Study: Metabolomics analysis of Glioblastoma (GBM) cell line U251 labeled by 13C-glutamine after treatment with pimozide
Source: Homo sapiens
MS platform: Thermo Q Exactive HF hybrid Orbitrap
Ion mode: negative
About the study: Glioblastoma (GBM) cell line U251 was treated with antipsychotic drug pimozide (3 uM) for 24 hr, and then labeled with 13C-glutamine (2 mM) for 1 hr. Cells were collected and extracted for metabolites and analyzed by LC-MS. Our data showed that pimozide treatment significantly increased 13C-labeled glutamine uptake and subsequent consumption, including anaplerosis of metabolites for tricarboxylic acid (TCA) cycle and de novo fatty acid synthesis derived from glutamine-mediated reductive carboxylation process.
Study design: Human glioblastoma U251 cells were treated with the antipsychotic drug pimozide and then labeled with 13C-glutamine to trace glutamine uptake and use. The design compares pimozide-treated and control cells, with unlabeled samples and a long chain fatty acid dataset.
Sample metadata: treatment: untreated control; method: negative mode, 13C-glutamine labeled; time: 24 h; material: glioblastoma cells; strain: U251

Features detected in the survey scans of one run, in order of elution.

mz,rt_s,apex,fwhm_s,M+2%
302.966,399,5.5e5,1,44
154.947,399,5.3e5,1,-
289.907,399,4.5e5,1,-
129.019,399,3.2e5,4,-
300.996,399,3.2e5,1,-
278.054,399,3.0e5,1,-
176.046,399,2.9e5,1,-
176.950,399,2.8e5,1,-
168.990,399,2.5e5,1,-
261.966,399,2.4e5,1,-
130.051,399,8.9e5,1,-
364.889,399,4.0e5,1,-
333.799,399,3.9e5,1,-
335.796,399,3.9e5,1,-
366.885,399,3.5e5,1,-
297.822,399,2.8e5,1,-
169.834,399,2.6e5,1,-
162.041,399,1.7e5,1,-
262.962,399,7.0e5,1,-
231.999,399,2.7e5,1,-
246.937,399,2.2e5,3,-
157.863,400,8.4e5,1,-
132.900,400,8.3e5,2,-
154.869,400,7.7e5,1,-
137.892,400,6.6e5,2,-
178.054,400,4.3e5,1,-
151.874,400,3.7e5,1,-
184.985,400,3.5e5,2,-
112.040,400,3.5e5,2,-
145.050,400,2.3e5,13,-
114.020,400,1.8e5,1,-
267.016,400,1.8e5,1,-
218.033,400,1.8e5,1,-
130.957,400,1.3e6,3,-
147.030,400,1.0e6,1,-
88.004,400,6.4e5,4,-
142.051,400,6.1e5,6,-
156.866,400,4.8e5,1,-
190.018,400,3.6e5,1,-
227.985,400,2.9e5,1,-
170.848,400,2.6e5,1,-
114.056,400,2.4e5,1,-
178.834,400,2.0e5,1,-
177.837,400,2.0e5,1,-
228.010,400,1.9e5,1,-
244.996,400,1.8e5,0,-
111.020,400,1.8e5,2,-
138.890,400,1.6e5,2,-
144.066,400,1.5e5,2,-
238.025,400,1.5e5,1,-
203.799,400,9.8e5,1,-
180.067,400,7.2e5,2,-
175.840,400,5.4e5,1,-
205.840,400,4.6e5,1,-
116.035,400,4.0e5,7,-
207.836,400,4.0e5,1,-
146.046,400,3.1e5,3,-
212.952,400,2.4e5,1,-
191.020,400,1.7e5,1,-
179.841,400,9.2e5,1,-
181.837,400,8.7e5,1,-
75.009,400,7.4e5,13,-
118.969,400,2.7e5,12,-
183.834,400,2.7e5,1,-
177.845,400,1.7e5,1,-
89.024,400,1.1e6,13,-
87.009,400,4.7e5,13,-
131.035,400,3.9e5,5,-
220.871,400,2.0e5,3,-
116.972,400,8.3e5,13,-
260.815,401,6.9e5,1,-
130.087,401,2.5e5,12,-
278.829,401,2.2e5,2,-
160.915,401,2.1e5,5,-
218.874,401,1.9e5,3,-
223.839,401,1.5e5,1,-
261.812,401,1.4e6,1,-
219.845,401,1.4e6,1,-
177.971,401,1.0e6,3,-
221.842,401,8.7e5,1,-
232.853,401,6.9e5,1,-
234.850,401,5.1e5,1,-
244.877,401,4.0e5,1,-
246.874,401,2.8e5,1,-
99.926,401,2.4e5,5,-
276.832,401,1.6e5,2,-
315.833,401,9.7e5,1,82
213.879,401,8.7e5,2,41
144.923,401,4.0e5,7,-
179.968,401,3.7e5,3,-
319.826,401,2.7e5,1,-
64.205,401,1.9e5,1,-
288.858,401,1.6e5,4,-
129.056,401,1.6e5,11,-
220.983,401,1.5e5,3,-
188.000,401,1.0e6,3,-
100.933,401,8.4e5,6,-
115.921,401,3.3e5,7,-
136.024,401,3.0e5,1,-
228.980,401,2.9e5,1,-
231.932,401,2.8e5,1,-
115.004,401,2.7e5,3,-
117.929,401,2.3e5,2,-
177.903,401,2.1e5,2,-
304.962,401,2.0e5,1,-
230.899,401,1.6e5,7,-
134.865,401,1.4e6,2,-
132.868,401,1.4e6,3,-
194.906,401,1.4e6,2,-
132.954,401,5.8e5,3,-
165.019,401,5.1e5,1,59
136.863,401,4.9e5,3,-
121.029,401,2.5e5,1,-
161.045,401,1.6e5,2,-
176.949,401,1.5e5,2,-
209.934,402,6.7e5,1,-
211.930,402,2.8e5,1,-
235.953,402,2.5e5,1,-
288.908,402,9.6e5,1,-
232.924,402,5.0e5,2,-
212.927,402,4.2e5,2,-
287.911,402,3.1e5,1,-
268.900,402,1.7e5,1,-
364.890,402,2.8e5,1,52
228.902,402,2.4e5,8,-
174.954,402,2.3e5,9,-
144.992,402,2.1e5,9,-
68.996,402,1.8e5,9,-
272.882,402,1.7e5,1,-
149.007,402,1.4e6,3,3
147.012,402,1.3e6,12,-
169.014,402,2.8e5,2,-
293.977,402,3.6e5,1,21
189.039,402,2.3e5,3,-
300.075,402,2.2e5,2,-
296.890,402,1.8e5,8,-
288.083,403,1.5e5,4,-
242.078,403,3.3e5,4,-
259.004,404,6.8e5,5,-
170.944,404,3.8e5,12,-
69.009,404,2.1e5,11,-
119.947,404,1.9e5,8,-
245.043,405,3.8e5,4,33
192.988,405,3.7e5,4,-
136.033,405,2.8e5,6,-
203.017,406,2.9e5,5,-
193.017,406,2.8e5,11,-
103.015,406,2.6e5,11,-
101.024,406,2.5e5,13,-
162.041,406,1.6e5,4,-
187.043,407,2.1e5,11,-
225.061,407,6.7e5,4,-
275.053,407,2.2e5,8,-
119.035,407,1.6e5,6,-
179.056,407,8.9e5,4,-
86.008,407,1.6e5,10,-
72.993,407,1.6e5,12,-
190.973,407,1.5e5,5,-
134.017,408,2.3e5,5,-
135.021,408,3.7e5,5,-
136.024,408,4.1e5,5,-
201.002,408,2.3e5,5,-
231.062,408,2.8e5,4,-
141.985,408,1.5e5,10,-
222.983,408,3.0e5,6,-
272.090,408,2.1e5,6,-
172.958,409,1.1e6,9,-
115.003,409,2.2e5,5,-
226.996,409,2.1e5,5,-
347.074,409,1.9e5,3,-
98.972,409,2.8e5,10,-
154.947,409,2.0e5,9,-
94.980,409,1.9e5,10,-
142.982,409,3.1e5,9,-
155.002,409,5.9e5,10,-
218.963,409,3.5e5,8,-
134.047,410,3.5e5,9,-
130.051,410,3.8e5,2,-
120.928,410,1.9e5,3,-
118.931,410,4.4e5,3,-
268.921,410,1.8e5,2,-
238.931,411,6.7e5,11,-
254.905,411,3.1e5,2,-
240.928,411,2.3e5,1,-
388.922,411,2.2e5,1,-
308.916,411,1.6e5,1,-
306.918,411,4.7e5,6,-
320.934,411,4.5e5,6,-
252.947,411,3.6e5,11,-
322.893,411,3.5e5,2,-
336.908,411,3.0e5,2,-
280.052,411,1.9e5,1,-
188.020,411,1.9e5,1,-
390.880,411,1.7e5,1,-
472.883,411,1.6e5,2,-
130.062,411,1.5e6,1,-
263.097,411,1.4e6,1,-
88.040,411,1.1e6,1,-
214.023,411,4.8e5,1,-
349.998,411,3.6e5,1,-
